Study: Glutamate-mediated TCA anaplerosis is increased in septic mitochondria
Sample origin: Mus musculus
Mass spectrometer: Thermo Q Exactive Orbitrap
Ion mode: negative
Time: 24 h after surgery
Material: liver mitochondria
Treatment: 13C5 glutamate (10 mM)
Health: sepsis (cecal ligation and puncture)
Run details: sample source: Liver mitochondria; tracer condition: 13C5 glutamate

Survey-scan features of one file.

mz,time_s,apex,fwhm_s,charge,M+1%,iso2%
333.108,480,1.6e6,10,1,14,-
346.163,480,5.0e5,7,1,17,-
351.180,480,4.2e5,7,1,20,-
451.269,480,4.0e5,9,-,-,-
164.072,480,2.6e5,18,-,-,-
292.131,481,5.3e6,8,1,15,-
87.009,481,5.8e5,119,-,-,-
308.126,481,2.4e5,13,-,-,-
103.040,481,4.2e6,34,-,-,-
374.135,482,4.0e5,9,1,20,-
277.120,484,5.8e5,26,1,20,-
528.187,484,4.4e5,7,1,26,-
320.163,485,8.6e5,11,1,19,-
314.210,485,6.4e5,21,-,-,-
488.192,485,1.2e6,11,1,21,-
518.203,485,6.5e5,8,1,27,-
107.037,486,1.5e6,6,1,5,3
332.184,486,2.9e5,9,-,-,-
486.270,486,2.6e5,5,1,27,-
370.138,486,2.9e6,6,1,16,15
312.096,486,2.0e6,6,1,14,-
135.045,486,1.6e6,6,1,5,-
342.107,486,7.5e5,7,-,-,-
533.188,486,6.2e5,5,1,27,-
356.122,486,5.6e5,5,1,15,-
368.123,486,4.3e5,5,1,15,-
354.107,486,2.6e5,6,-,-,-
134.050,487,6.6e5,5,1,16,15
327.109,487,5.7e5,7,-,-,-
92.026,487,4.6e5,6,-,-,-
408.115,487,4.5e5,6,1,16,-
348.094,487,4.2e5,6,-,-,-
267.088,487,3.0e5,5,-,-,-
408.103,487,2.7e5,6,-,-,-
364.068,487,2.4e5,6,-,-,-
389.123,487,2.3e5,6,-,-,-
536.286,488,5.5e5,6,1,26,-
378.216,488,6.6e5,7,1,22,-
103.040,489,4.3e6,2,-,-,-
336.158,489,5.5e5,8,-,-,-
299.007,490,6.7e5,49,-,-,-
283.030,490,5.6e5,94,-,-,-
147.020,490,5.2e5,585,-,-,-
381.011,490,2.9e5,75,-,-,-
287.995,490,2.1e5,96,-,-,-
267.047,491,2.9e5,67,-,-,-
156.991,491,2.5e5,107,-,-,-
133.052,492,1.1e6,4,-,-,-
103.040,492,4.2e6,4,-,-,-
187.109,494,2.4e6,8,1,8,-
313.103,494,1.8e6,8,1,11,-
335.085,494,1.0e6,8,-,-,-
115.088,494,2.6e5,8,-,-,-
248.097,494,2.4e5,5,-,-,-
321.131,494,3.4e6,5,1,13,-
343.113,494,1.2e6,5,1,13,-
365.096,494,4.1e5,5,-,-,-
232.097,494,3.5e5,8,-,-,-
116.072,494,2.7e5,9,-,-,-
253.082,495,9.8e5,8,1,11,-
365.158,495,3.0e5,5,-,-,-
316.189,495,2.7e5,9,-,-,-
357.129,495,2.4e5,8,-,-,-
247.113,496,4.2e6,7,1,12,4
133.052,496,1.1e6,6,-,-,-
329.116,496,3.6e5,7,-,-,-
221.094,498,4.5e6,8,1,12,-
290.116,498,1.6e6,7,1,17,-
429.127,498,3.5e5,7,1,20,-
347.124,498,2.1e6,7,1,16,-
116.036,498,4.0e5,30,-,-,-
203.083,498,2.4e5,8,-,-,-
391.150,498,2.2e5,7,-,-,-
343.092,499,3.2e6,5,1,11,2
406.098,499,1.6e6,7,1,14,-
365.075,499,7.6e5,5,1,12,-
284.163,499,3.8e5,11,1,14,-
346.077,499,2.6e5,6,-,-,-
261.030,499,2.4e5,71,-,-,-
373.174,500,5.1e5,6,1,18,-
288.158,500,2.4e5,8,-,-,-
151.063,501,4.9e6,3,-,-,-
291.103,501,5.7e5,7,1,11,-
365.196,501,2.7e5,7,-,-,-
96.970,502,3.9e6,8,-,-,-
360.179,502,1.3e6,6,1,18,-
217.004,502,4.5e6,107,-,-,-
185.044,502,2.1e6,70,1,6,-
223.021,502,1.6e6,93,-,-,-
133.052,502,1.1e6,5,-,-,-
105.020,502,9.2e5,24,-,-,-
229.070,502,4.2e5,37,-,-,-
116.973,502,3.7e5,77,-,-,-
155.002,502,3.2e5,92,-,-,-
183.028,502,2.6e5,72,-,-,-
117.056,502,2.2e5,75,-,-,-
201.039,502,2.2e5,36,-,-,-
160.999,502,2.1e5,28,-,-,-
157.012,503,4.2e5,86,-,-,-
387.028,503,3.2e5,76,-,-,-
127.015,505,1.8e6,87,-,-,-
181.010,505,3.0e5,132,-,-,-
483.135,505,2.8e5,50,-,-,-
249.056,506,4.6e5,11,-,-,-
78.959,506,2.9e6,9,-,-,-
327.118,506,1.8e6,6,1,12,-
272.114,506,1.6e6,6,1,5,-
331.142,506,5.8e5,6,1,27,-
355.089,506,5.6e5,5,1,14,-
332.135,506,5.0e5,6,-,-,-
354.117,506,3.6e5,7,-,-,-
343.083,506,2.5e5,6,-,-,-
349.100,507,1.4e6,7,1,13,-
317.113,507,1.3e6,8,1,16,-
227.105,507,7.7e5,7,1,11,-
249.129,507,5.5e5,7,-,-,-
255.149,507,4.6e5,7,-,-,-
205.139,507,4.1e5,6,-,-,-
116.072,507,4.0e5,8,-,-,-
303.074,507,3.0e5,6,-,-,-
201.125,508,1.8e6,6,1,9,-
396.116,508,9.0e5,6,-,-,-
246.112,508,4.8e5,6,-,-,-
157.135,508,3.4e5,7,-,-,-
365.074,508,5.1e5,8,1,17,-
371.145,508,3.9e5,6,-,-,-
330.168,508,2.8e5,6,-,-,-
256.125,509,1.1e6,5,-,-,-
171.007,509,2.2e5,5,-,-,-
327.047,510,2.5e6,5,1,9,-
152.996,510,4.9e5,5,-,-,-
409.051,510,4.1e5,5,-,-,-
365.003,511,3.2e5,5,-,-,-
360.119,511,5.6e5,7,1,20,-
279.136,512,3.1e5,5,-,-,-
291.990,512,3.6e5,90,-,-,-
298.178,513,1.8e6,8,1,15,-
342.113,513,2.3e5,44,-,-,-
279.568,514,9.0e5,4,2,23,-
401.132,514,7.0e5,59,-,-,-
341.110,515,1.7e6,52,-,-,-
560.143,515,1.4e6,5,1,20,4
174.114,515,1.3e6,8,1,9,-
582.124,515,8.3e5,4,1,17,-
390.103,515,5.6e5,4,1,14,-
286.142,515,3.2e5,4,-,-,-
309.144,515,2.9e5,8,-,-,-
308.100,515,3.8e6,5,1,13,1
260.977,515,7.8e5,9,-,-,-
282.959,515,6.8e5,8,-,-,-
260.964,515,3.1e5,7,-,-,-
276.942,516,3.4e5,14,-,-,-
200.955,516,3.1e5,7,-,-,-
428.059,516,2.3e5,4,-,-,-
178.973,516,4.9e6,12,1,2,-
343.996,516,6.1e5,4,-,-,-
271.023,516,4.4e5,13,-,-,-
204.052,516,3.0e5,15,-,-,-
304.116,516,2.5e5,5,-,-,-
376.093,516,2.3e5,4,-,-,-
396.116,517,1.6e6,5,1,14,-
238.911,517,4.6e5,9,-,-,-
406.077,517,4.2e5,3,-,-,-
357.105,517,3.7e5,5,-,-,-
554.825,517,3.1e5,8,-,-,-
280.169,518,2.2e6,11,1,13,-
158.926,518,1.9e6,2,-,-,-
494.094,518,7.3e5,4,1,16,-
201.018,518,4.9e5,8,-,-,-
158.926,519,2.2e6,3,-,-,-
220.083,519,1.9e6,4,1,9,-
532.843,519,1.0e6,6,-,-,-
421.067,519,5.6e5,5,1,10,-
390.902,519,5.3e5,4,-,-,-
728.795,519,4.4e5,5,-,-,-
80.964,519,3.7e5,7,-,-,-
296.164,519,3.7e5,10,1,12,-
196.896,519,2.2e5,6,-,-,-
314.906,519,3.1e6,6,-,-,-
292.924,519,2.9e6,5,-,-,-
198.919,519,2.9e6,5,-,-,-
412.884,519,1.8e6,6,-,-,-
434.866,519,8.6e5,8,-,-,-
376.138,519,8.4e5,5,1,17,-
510.861,519,7.2e5,5,-,-,-
342.061,519,6.1e5,5,1,12,39
630.820,519,6.0e5,6,-,-,-
174.947,519,5.5e5,8,-,-,-
502.039,519,4.2e5,4,-,-,-
652.801,519,3.9e5,7,-,-,-
608.838,519,3.5e5,5,-,-,-
750.777,519,2.7e5,6,-,-,-
196.951,519,2.3e5,5,-,-,-
439.088,520,1.0e6,9,1,15,-
282.123,520,5.1e5,5,-,-,-
318.878,520,3.3e5,8,-,-,-
426.044,520,3.0e5,5,-,-,-
388.088,520,3.0e5,6,1,17,-
380.101,520,2.2e5,3,-,-,-
259.023,520,2.8e6,9,1,6,6
336.888,520,1.3e6,8,-,-,-
276.938,520,2.3e5,9,-,-,-
220.885,521,4.5e5,4,-,-,-
325.118,521,3.5e5,10,1,19,-
421.077,521,2.4e5,7,-,-,-
305.029,521,2.3e5,4,-,-,-
238.895,521,2.1e5,5,-,-,-
122.907,522,4.8e6,3,-,-,-
207.052,522,4.3e6,4,1,7,-
140.918,522,1.5e6,5,-,-,-
298.933,522,6.2e5,10,-,-,-
254.960,522,5.1e5,12,-,-,-
209.067,522,4.9e5,4,-,-,-
456.848,522,3.0e5,9,-,-,-
99.009,522,4.1e5,141,-,-,-
341.077,522,2.7e5,9,-,-,-
223.000,523,1.4e6,15,1,4,7
327.061,523,2.7e5,6,-,-,-
238.982,523,2.4e5,13,-,-,-
379.137,524,7.9e5,4,1,16,-
349.043,524,2.5e5,5,-,-,-
185.044,525,8.2e5,6,1,6,10
430.054,525,8.1e5,4,1,15,11
235.040,525,4.3e5,5,-,-,-
257.022,525,3.4e5,4,-,-,-
164.958,525,3.3e5,4,-,-,-
347.100,525,2.9e5,8,-,-,-
114.056,525,2.0e6,11,1,5,-
127.002,525,1.8e6,4,-,-,-
229.084,525,1.4e6,9,1,9,-
251.066,525,8.8e5,5,1,10,-
173.045,525,5.3e5,6,-,-,-
309.144,525,4.0e5,5,-,-,-
202.988,525,2.5e5,4,-,-,-
285.087,525,2.2e5,5,-,-,-
378.106,526,3.2e5,8,-,-,-
197.023,526,2.3e5,4,-,-,-
124.992,526,1.2e6,4,-,-,-
146.046,526,1.2e6,4,1,5,-
154.929,526,9.6e5,11,-,-,-
156.926,526,3.0e5,8,-,-,-
272.156,527,4.3e5,5,-,-,-
298.144,527,3.7e5,7,-,-,-
274.154,527,2.7e5,5,-,-,-
330.134,527,2.4e5,6,1,15,32
199.970,527,2.2e5,5,-,-,-
212.076,528,2.4e6,84,-,-,-
195.812,528,2.3e6,3,-,-,-
233.079,528,1.7e6,4,1,8,-
134.895,528,1.6e6,5,-,-,-
199.806,528,1.6e6,3,-,-,-
132.947,528,5.5e5,6,-,-,-
136.892,528,5.1e5,5,-,-,-
203.068,528,4.9e5,5,-,-,-
160.842,528,3.0e5,3,-,-,-
201.803,528,3.0e5,3,-,-,-
202.096,528,2.9e5,4,-,-,-
173.057,528,2.8e5,4,-,-,-
162.840,528,2.8e5,3,-,-,-
176.057,528,2.7e5,4,-,-,-
374.087,528,2.2e6,4,1,12,34
72.943,528,8.6e5,4,-,-,-
70.946,528,7.5e5,4,-,-,-
94.925,528,5.9e5,5,-,-,-
200.099,528,4.0e5,3,-,-,-
89.025,529,4.2e6,2,-,-,-
119.035,529,1.3e6,75,-,-,-
92.928,529,9.5e5,5,-,-,-
133.052,529,4.2e6,2,-,-,-
326.066,529,4.5e5,12,-,-,-
118.970,529,3.1e5,8,-,-,-
265.113,529,2.9e5,5,-,-,-
377.087,530,1.7e6,7,1,14,31
116.973,530,8.4e5,8,-,-,-
436.088,530,4.8e5,7,1,14,-
396.070,530,3.5e5,4,1,15,30
187.073,530,6.2e5,7,1,9,-
285.100,530,2.5e5,5,-,-,-
146.983,531,6.4e5,4,-,-,-
261.042,531,2.5e5,9,-,-,-
420.114,532,3.4e5,5,-,-,-
229.013,532,3.1e6,8,1,5,-
243.100,532,1.7e6,21,1,11,-
208.984,532,9.0e5,6,-,-,-
280.169,532,4.8e5,30,1,14,-
278.116,532,3.2e5,8,-,-,-
431.143,532,2.2e5,6,-,-,-
171.028,533,1.8e6,7,1,5,-
178.973,533,1.6e6,30,-,-,-
201.039,533,9.0e5,5,1,8,-
92.035,533,8.3e5,5,-,-,-
309.144,533,6.8e5,23,1,14,-
265.082,533,5.3e5,13,-,-,-
139.007,533,2.7e5,9,-,-,-
253.032,533,2.4e5,7,-,-,-
311.016,535,2.5e5,8,-,-,-
285.087,535,1.8e6,10,-,-,-
116.051,535,8.0e5,10,-,-,-
221.084,535,5.4e5,7,-,-,-
323.043,535,4.4e5,8,-,-,-
289.034,535,3.5e5,9,-,-,-
225.065,535,3.3e5,10,-,-,-
142.067,535,2.9e5,9,-,-,-
138.075,536,9.0e5,8,-,-,-
251.105,536,4.2e5,41,-,-,-
295.123,536,2.8e5,6,-,-,-
144.046,536,2.6e5,16,-,-,-
138.077,536,2.5e5,8,-,-,-
250.132,536,1.4e6,8,1,5,-
245.067,536,1.2e6,8,-,-,-
231.030,536,5.0e5,8,-,-,-
133.050,536,4.4e5,6,-,-,-
372.093,537,8.6e5,8,1,13,-
359.125,537,3.5e5,7,-,-,-
307.105,537,2.2e5,10,-,-,-
289.095,537,1.9e6,6,-,-,-
267.097,537,3.6e5,9,-,-,-
424.149,537,2.3e5,6,-,-,-
128.036,538,5.2e6,8,1,5,-
132.049,538,2.9e6,8,1,17,35
259.082,538,1.7e6,9,1,5,6
253.012,538,1.5e6,9,-,-,-
284.078,538,2.7e5,6,-,-,-
218.030,538,2.4e5,8,-,-,-
155.034,538,2.2e5,8,-,-,-
193.008,538,2.2e5,10,-,-,-
323.126,539,7.9e5,10,1,17,-
191.011,539,7.6e5,9,-,-,-
231.051,539,3.5e5,8,-,-,-
210.039,539,3.3e5,9,-,-,-
379.063,539,2.4e5,9,-,-,-
371.098,539,2.3e5,6,-,-,-
475.170,539,7.4e5,9,1,14,-
297.059,539,6.2e5,9,-,-,-
291.042,539,2.5e5,9,-,-,-
316.153,540,3.3e5,7,-,-,-
113.025,540,2.6e5,288,-,-,-
105.038,540,1.6e6,205,-,-,-
110.976,540,9.1e5,64,-,-,-
136.041,540,5.7e5,647,-,-,-
192.053,540,4.8e5,9,-,-,-
330.168,541,5.1e5,8,1,15,-
297.071,541,3.4e5,10,-,-,-
275.090,542,1.1e6,9,1,11,66
223.000,543,5.6e5,60,-,-,-
300.121,544,6.9e5,11,-,-,-
202.027,544,3.9e5,119,-,-,-
261.125,544,7.1e5,10,1,16,-
344.184,545,2.9e5,10,-,-,-
220.120,546,6.6e5,9,1,10,-
322.115,546,2.9e6,8,1,13,2
368.095,547,1.0e6,9,-,-,-
404.119,547,2.2e5,9,-,-,-
384.069,547,2.2e5,8,-,-,-
133.052,547,3.9e6,4,-,-,-
364.189,547,2.4e5,9,-,-,-
96.970,548,5.1e6,5,-,-,-
259.023,548,1.1e6,13,1,7,-
203.024,548,4.5e5,104,-,-,-
171.007,549,4.7e6,5,1,4,-
260.977,549,3.1e5,43,-,-,-
498.168,550,2.3e5,9,-,-,-
96.970,550,4.9e6,2,-,-,-
185.044,552,3.9e6,19,-,-,-
271.038,553,1.4e6,10,1,9,4
171.078,553,5.7e5,10,-,-,-
218.007,553,2.4e5,92,-,-,-
249.056,554,3.0e6,11,1,8,5
353.041,554,2.6e5,9,-,-,-
201.026,554,3.1e6,133,-,-,-
265.120,555,4.5e6,16,1,14,-
421.077,555,1.1e6,11,1,14,-
259.131,555,1.1e6,8,1,11,-
347.124,555,4.3e5,16,1,16,-
221.094,555,4.2e5,19,-,-,-
286.178,555,2.7e5,8,-,-,-
341.134,555,2.5e5,8,-,-,-
217.004,556,3.6e6,103,-,-,-
379.212,556,2.1e5,9,-,-,-
127.002,556,1.2e6,251,-,-,-
299.007,556,5.2e5,34,-,-,-
227.105,556,5.0e5,9,-,-,-
387.028,556,3.9e5,29,-,-,-
282.959,556,3.1e5,40,-,-,-
157.012,557,3.7e5,42,-,-,-
156.991,557,2.9e5,206,-,-,-
187.042,557,2.3e5,35,-,-,-
283.030,557,5.2e5,40,-,-,-
483.135,558,6.4e5,122,-,-,-
431.253,560,3.8e5,9,1,20,-
185.044,561,3.9e6,9,-,-,-
279.136,561,1.2e6,23,-,-,-
231.100,561,1.1e6,11,1,9,-
253.082,561,5.5e5,10,1,8,-
261.030,561,2.9e5,108,-,-,-
349.050,561,2.7e5,27,-,-,-
289.105,562,1.1e6,9,1,12,-
300.050,562,5.7e5,14,1,11,-
311.087,562,3.7e5,6,-,-,-
155.002,562,3.7e5,137,-,-,-
